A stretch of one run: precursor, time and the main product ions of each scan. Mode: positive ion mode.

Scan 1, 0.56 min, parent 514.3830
{"mass_to_charge": [97.036,100.083,114.101,115.106,160.111,196.151,197.156,224.148,225.152,256.172,355.250,355.290,356.257,383.281],
 "intensity": [3,15,100,4,3,21,3,13,3,2,18,3,8,8]}

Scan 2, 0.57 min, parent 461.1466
{"mass_to_charge": [100.083,101.086,107.057,140.083,143.038,171.034,171.986,182.008,200.019,250.929,300.147,325.022,353.017,371.026,388.878],
 "intensity": [100,15,26,6,17,6,28,44,77,5,6,7,31,5,6]}

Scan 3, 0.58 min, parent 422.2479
{"mass_to_charge": [85.057,100.083,101.086,114.101,115.104,121.039,146.094,160.111,422.247],
 "intensity": [3,30,2,100,9,3,2,6,18]}

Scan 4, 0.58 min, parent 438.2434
{"mass_to_charge": [100.083,102.025,103.028,114.100,121.038,122.042,131.021,135.055,146.093,158.094,162.089,163.053,169.105,176.108,177.069,364.165,365.173,436.262,438.244],
 "intensity": [40,12,6,70,41,6,7,8,6,5,21,7,5,100,5,7,6,5,95]}

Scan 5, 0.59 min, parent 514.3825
{"mass_to_charge": [100.083,114.101,115.103,196.149,224.150,225.151,355.251,383.281],
 "intensity": [13,100,9,15,7,5,15,10]}

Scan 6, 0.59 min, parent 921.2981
{"mass_to_charge": [100.083,101.086,210.956,353.020,622.036,885.321,886.331,887.324,888.323,921.302],
 "intensity": [100,7,3,7,5,36,15,18,4,32]}

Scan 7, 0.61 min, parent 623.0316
{"mass_to_charge": [289.930,290.916,329.949,331.944,351.951,353.946,373.956,393.964,395.961,413.971,415.966,455.983,457.979,475.990,477.985,540.004,541.007,558.016,623.032],
 "intensity": [6,4,4,11,9,5,4,22,4,14,13,18,6,21,34,86,11,29,100]}

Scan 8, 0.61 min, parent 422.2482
{"mass_to_charge": [85.058,86.066,100.083,114.100,115.103,121.039,160.110,422.247],
 "intensity": [2,3,35,100,10,2,6,23]}

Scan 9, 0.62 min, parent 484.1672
{"mass_to_charge": [100.083,101.086,107.058,131.062,133.076,140.085,143.040,145.035,153.971,170.006,171.989,178.102,182.007,183.012,184.005,188.016,189.998,200.019,201.022,202.020,207.014,210.041,211.041,212.036,213.148,214.036,228.053,229.054],
 "intensity": [70,6,3,4,3,3,4,3,3,8,4,21,82,8,4,4,6,100,10,8,3,34,8,4,4,6,14,3]}

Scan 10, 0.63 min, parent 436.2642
{"mass_to_charge": [85.057,100.083,101.086,114.100,115.104,146.094,160.111,436.264],
 "intensity": [4,100,8,57,5,12,4,33]}

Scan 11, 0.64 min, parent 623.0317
{"mass_to_charge": [269.923,289.931,290.914,291.926,331.944,351.951,353.947,393.964,413.971,415.967,455.983,457.978,475.990,477.985,540.004,541.008,558.015,623.032],
 "intensity": [4,7,4,4,11,8,4,20,11,13,17,5,18,33,88,11,29,100]}

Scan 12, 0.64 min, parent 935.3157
{"mass_to_charge": [85.058,100.083,101.086,214.036,327.219,555.099,591.080,593.073,827.276,899.339,900.343,901.340,902.341,903.346,935.316],
 "intensity": [3,100,5,3,3,3,3,3,2,41,24,17,7,2,41]}

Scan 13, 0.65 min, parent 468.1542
{"mass_to_charge": [79.022,100.083,101.087,105.040,107.057,129.023,135.057,140.082,143.040,153.976,171.038,171.985,172.987,178.012,196.024,197.027,214.036,215.040,220.089,312.993,347.127,349.024,356.132,357.130,367.034,368.040,385.039],
 "intensity": [3,100,14,3,29,3,4,7,3,6,2,11,4,5,38,7,57,9,4,3,4,3,3,3,13,4,6]}

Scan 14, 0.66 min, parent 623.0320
{"mass_to_charge": [287.935,289.931,331.944,351.951,353.947,373.958,393.964,413.971,415.967,455.983,457.979,475.989,477.985,478.983,540.004,541.007,558.016,623.032],
 "intensity": [4,5,10,7,4,4,18,12,13,16,5,18,31,4,85,10,29,100]}

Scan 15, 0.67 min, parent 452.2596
{"mass_to_charge": [100.083,101.085,102.027,103.027,105.044,107.021,114.100,121.037,131.023,135.055,144.076,149.038,162.091,163.094,176.108,177.070,392.202,452.259],
 "intensity": [29,3,6,2,2,6,4,3,2,11,5,3,100,11,4,6,2,65]}

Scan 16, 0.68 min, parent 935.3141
{"mass_to_charge": [100.083,101.087,196.026,214.033,327.218,349.029,555.100,591.070,622.028,827.289,829.299,857.334,899.338,900.336,901.336,902.334,903.345,935.316],
 "intensity": [100,14,3,3,2,2,2,3,2,3,2,3,38,17,18,10,2,37]}

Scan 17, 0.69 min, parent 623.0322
{"mass_to_charge": [269.924,289.931,290.916,329.948,331.944,351.951,353.947,373.957,393.964,395.960,413.971,415.967,455.983,457.980,475.990,477.985,540.004,541.007,558.014,623.032],
 "intensity": [4,6,4,4,9,7,5,4,20,4,13,11,16,6,18,34,87,10,28,100]}

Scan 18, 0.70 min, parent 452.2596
{"mass_to_charge": [97.033,100.083,102.028,103.025,116.078,130.976,131.022,135.057,136.063,162.091,163.095,176.104,177.069,200.016,392.197,452.258],
 "intensity": [2,33,5,4,3,3,2,4,2,100,12,3,6,2,2,46]}

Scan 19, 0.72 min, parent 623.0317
{"mass_to_charge": [289.931,331.943,351.952,353.947,393.964,413.971,415.966,455.983,457.978,475.990,477.985,540.004,541.006,558.016,623.031],
 "intensity": [6,9,6,4,15,10,12,14,5,17,30,83,10,27,100]}

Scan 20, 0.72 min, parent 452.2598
{"mass_to_charge": [100.083,114.099,131.024,135.057,144.077,162.090,163.095,176.106,177.069,336.279,452.260],
 "intensity": [21,5,4,7,7,100,6,9,6,4,51]}

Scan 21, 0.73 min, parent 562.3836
{"mass_to_charge": [100.083,114.100,115.105,131.024,185.109,230.137,258.135,259.139,276.147,290.163,389.273,403.253,404.255,405.260,417.268,418.269],
 "intensity": [9,100,7,17,2,13,11,3,2,3,6,47,13,2,15,6]}

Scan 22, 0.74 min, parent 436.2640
{"mass_to_charge": [85.057,100.083,101.086,103.026,114.101,115.104,131.024,135.055,146.094,436.264],
 "intensity": [5,100,7,3,57,5,2,2,10,28]}

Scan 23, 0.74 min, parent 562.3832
{"mass_to_charge": [100.083,114.101,115.104,131.024,132.028,230.138,248.151,258.134,276.145,290.161,389.271,403.253,404.255,417.268,418.275],
 "intensity": [9,100,9,19,2,11,2,12,2,3,6,46,13,15,5]}

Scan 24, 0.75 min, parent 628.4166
{"mass_to_charge": [100.083,100.994,101.087,101.998,156.116,157.119,173.059,174.063,201.058,202.062,210.131,211.133,300.169,301.237,328.165,329.168,330.170,466.100,595.095,596.103,597.095,625.034],
 "intensity": [45,33,4,3,26,3,42,5,24,2,30,5,14,3,100,20,3,3,13,2,2,4]}

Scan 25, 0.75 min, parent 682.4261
{"mass_to_charge": [133.023,140.993,156.116,166.063,173.021,174.026,210.134,232.115,241.054,255.070,262.126,273.082,274.084,362.185,368.160,369.163,400.188,401.194,402.194,495.265,496.267,527.290,528.298,618.377,619.367,650.400,651.398,682.427],
 "intensity": [1,2,1,1,9,2,15,4,7,1,2,23,3,1,14,1,21,5,2,14,6,6,2,4,1,9,3,100]}

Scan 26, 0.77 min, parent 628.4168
{"mass_to_charge": [100.083,100.994,101.087,101.999,156.116,157.122,173.060,174.064,201.057,202.060,210.131,211.135,240.144,300.167,301.237,328.165,329.170,330.174,466.101,595.095,596.094,597.088,625.033],
 "intensity": [66,39,3,2,35,2,47,5,22,3,48,7,3,12,3,100,19,2,3,19,3,2,4]}

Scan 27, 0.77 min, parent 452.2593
{"mass_to_charge": [97.036,102.027,103.025,104.030,114.100,115.105,128.059,129.064,131.024,135.058,158.097,160.112,162.089,175.056,176.107,177.109,203.054,324.173,378.182,434.245,452.259],
 "intensity": [4,2,18,2,80,5,3,3,14,2,2,2,2,3,40,3,2,3,4,2,100]}

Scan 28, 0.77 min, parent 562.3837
{"mass_to_charge": [100.082,114.100,115.103,131.024,132.028,185.108,230.138,231.141,248.151,258.133,259.137,290.164,389.272,403.252,404.254,405.260,417.268,418.273],
 "intensity": [9,100,7,19,2,3,10,3,2,14,3,3,6,44,10,3,13,3]}

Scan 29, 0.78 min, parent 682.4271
{"mass_to_charge": [133.024,140.991,155.013,156.116,173.022,174.026,210.131,211.134,232.115,241.052,250.129,262.128,273.080,368.161,369.164,394.209,400.187,401.190,495.268,496.269,527.292,528.300,618.376,619.370,622.029,650.400,651.405,682.425],
 "intensity": [1,3,1,2,7,2,14,3,3,9,1,2,25,15,2,1,22,4,15,4,11,2,4,2,2,11,3,100]}

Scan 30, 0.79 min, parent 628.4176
{"mass_to_charge": [100.083,100.994,101.087,156.116,157.119,173.060,174.063,201.057,210.132,211.135,212.134,240.146,300.169,301.238,328.166,329.169,330.171,466.100,595.094,596.103,625.037],
 "intensity": [48,31,3,34,5,37,7,27,100,15,3,4,7,2,75,12,2,4,17,3,8]}

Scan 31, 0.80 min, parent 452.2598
{"mass_to_charge": [97.036,102.025,103.026,114.101,115.106,129.065,131.024,132.028,162.090,175.055,176.107,177.114,378.183,379.191,450.281,452.260],
 "intensity": [7,3,18,100,6,3,15,3,2,2,38,4,3,2,2,97]}

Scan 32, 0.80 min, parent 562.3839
{"mass_to_charge": [100.083,114.100,115.104,131.024,230.140,258.135,259.138,389.273,403.252,404.254,417.268,418.272],
 "intensity": [8,100,7,16,13,12,2,3,47,8,14,3]}

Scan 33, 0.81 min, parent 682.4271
{"mass_to_charge": [140.990,173.021,210.133,211.136,232.118,241.056,262.123,273.080,274.085,368.164,382.174,400.186,401.192,495.265,496.267,527.291,528.310,618.372,622.025,650.395,651.403,682.425],
 "intensity": [3,14,13,3,3,8,3,26,3,22,2,18,4,20,3,14,4,5,9,7,4,100]}

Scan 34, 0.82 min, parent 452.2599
{"mass_to_charge": [69.037,97.036,103.026,114.101,115.104,131.024,176.107,177.111,378.177,379.190,450.281,452.259],
 "intensity": [3,8,17,97,11,16,47,4,3,3,5,100]}

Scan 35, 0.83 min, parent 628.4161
{"mass_to_charge": [100.083,100.995,156.116,173.060,201.058,210.132,211.135,240.145,272.135,328.166,329.168,595.093,625.036],
 "intensity": [14,4,6,8,3,100,16,4,7,19,5,4,11]}

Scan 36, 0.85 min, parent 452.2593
{"mass_to_charge": [69.036,97.036,101.031,102.025,103.026,114.100,115.104,129.066,131.025,176.110,177.109,184.098,324.166,438.266,450.286,452.259],
 "intensity": [3,5,4,3,20,100,6,5,15,20,6,3,3,3,4,82]}

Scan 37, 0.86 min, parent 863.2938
{"mass_to_charge": [100.083,101.087,166.011,171.981,184.025,186.035,285.205,286.204,525.101,561.064,562.068,563.064,622.026,827.313,828.322,829.307,830.325,831.307,846.280,863.292],
 "intensity": [100,8,4,2,8,3,7,3,2,4,2,2,3,41,15,16,7,2,2,39]}

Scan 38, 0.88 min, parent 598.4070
{"mass_to_charge": [84.997,85.068,86.065,100.083,142.100,156.116,157.063,158.068,171.044,185.061,186.063,210.131,211.135,270.156,284.172,298.154,299.158,312.169,313.173,558.020],
 "intensity": [60,5,9,27,10,25,54,13,12,62,10,5,8,10,9,82,15,100,16,8]}

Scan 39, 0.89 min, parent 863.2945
{"mass_to_charge": [100.083,101.085,153.972,166.011,171.986,184.022,285.206,337.019,453.160,525.099,561.068,563.051,581.072,622.037,810.312,827.315,828.322,829.310,830.315,861.332,863.295],
 "intensity": [100,10,4,5,3,8,9,6,3,5,3,3,3,4,3,28,9,9,8,6,25]}

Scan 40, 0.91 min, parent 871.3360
{"mass_to_charge": [85.056,100.083,101.086,171.986,184.022,327.220,337.020,527.104,835.361,869.324,871.339],
 "intensity": [3,100,7,3,4,2,2,6,4,17,49]}

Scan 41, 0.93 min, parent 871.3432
{"mass_to_charge": [85.058,100.083,101.086,184.023,327.217,337.021,527.105,835.367,869.326,871.342],
 "intensity": [2,100,7,5,2,3,5,4,3,46]}

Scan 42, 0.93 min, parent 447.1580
{"mass_to_charge": [85.059,100.083,101.086,109.072,137.072,140.083,166.010,171.985,184.024,341.127,355.033,360.117,361.129,402.127,403.127,445.120,447.158],
 "intensity": [3,100,7,5,2,2,5,7,14,2,5,11,3,19,3,3,4]}

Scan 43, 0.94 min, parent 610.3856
{"mass_to_charge": [84.997,100.084,114.101,115.104,134.071,156.116,157.065,160.109,185.060,196.025,214.035,230.135,258.141,284.175,312.169,313.175,314.149,389.274,390.278,417.270,418.271,610.384],
 "intensity": [5,13,100,7,10,11,9,4,9,15,10,3,7,4,27,3,5,27,5,25,4,4]}

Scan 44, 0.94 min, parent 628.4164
{"mass_to_charge": [73.032,100.082,100.994,101.087,114.102,134.071,156.116,157.118,173.060,174.064,176.106,199.043,201.057,202.061,210.131,211.135,230.137,240.146,258.136,300.169,301.237,326.146,328.166,329.168,330.164,424.090,625.041,626.381],
 "intensity": [5,41,17,5,4,5,29,5,26,4,10,3,17,4,76,9,5,3,6,9,3,12,100,15,6,2,7,4]}

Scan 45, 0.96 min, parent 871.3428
{"mass_to_charge": [85.058,100.083,101.087,184.022,337.021,527.105,529.104,835.366,869.326,871.342],
 "intensity": [2,100,7,5,3,5,2,4,3,44]}

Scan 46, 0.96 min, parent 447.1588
{"mass_to_charge": [70.034,85.058,100.083,101.088,109.072,114.105,128.119,137.070,166.010,171.981,184.023,185.020,333.085,337.024,341.135,355.043,360.117,402.129,403.131,429.171,438.102,445.124,447.163],
 "intensity": [3,5,100,3,4,4,5,5,3,8,22,4,4,6,3,4,14,21,8,3,3,3,4]}

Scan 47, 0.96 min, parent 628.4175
{"mass_to_charge": [73.031,100.083,100.993,101.086,114.099,134.071,156.116,157.119,169.066,173.060,174.061,176.108,199.045,201.058,210.131,211.135,230.135,240.144,258.134,300.167,301.238,326.147,327.158,328.165,329.169,330.163,625.035,626.378],
 "intensity": [5,49,12,4,8,6,36,4,3,31,4,15,5,21,100,13,4,4,7,11,6,10,4,73,17,8,18,8]}

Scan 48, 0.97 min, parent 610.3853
{"mass_to_charge": [84.997,100.083,103.009,114.100,115.105,134.071,156.117,157.064,160.109,185.060,196.025,230.136,258.134,284.175,312.170,313.173,389.272,390.275,417.269,418.274,610.390],
 "intensity": [10,12,2,100,5,9,9,13,3,17,6,4,7,5,37,6,17,5,15,4,4]}

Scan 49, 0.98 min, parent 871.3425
{"mass_to_charge": [100.083,101.087,173.052,184.023,337.020,527.107,529.104,835.368,869.326,871.341],
 "intensity": [100,6,2,4,3,4,2,3,2,42]}

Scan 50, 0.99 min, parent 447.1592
{"mass_to_charge": [100.083,101.086,114.101,128.116,140.083,166.009,184.024,337.016,360.118,379.012,402.130,403.136,445.117],
 "intensity": [100,9,4,8,7,5,18,6,11,4,23,6,4]}

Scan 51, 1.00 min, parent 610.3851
{"mass_to_charge": [84.997,100.083,103.011,114.100,115.102,134.071,156.116,157.063,157.118,158.066,185.061,186.063,198.091,210.131,258.134,284.172,312.170,313.172,314.172,389.272,390.284,417.269,418.272,467.307,610.387],
 "intensity": [21,32,3,100,9,9,22,33,4,3,52,3,3,6,12,16,96,13,3,26,5,22,5,3,3]}

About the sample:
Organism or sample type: Moorena bouillonii
Acquired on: impact HD
Setting: Palmyra Atoll
Extract: dichloromethane-methanol (2:1)
Material: cyanobacterial biomass
Latitude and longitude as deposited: 5.88 N, 162.10 W
Shrimp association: shrimp
Dataset: Moorena bouillonii extracts
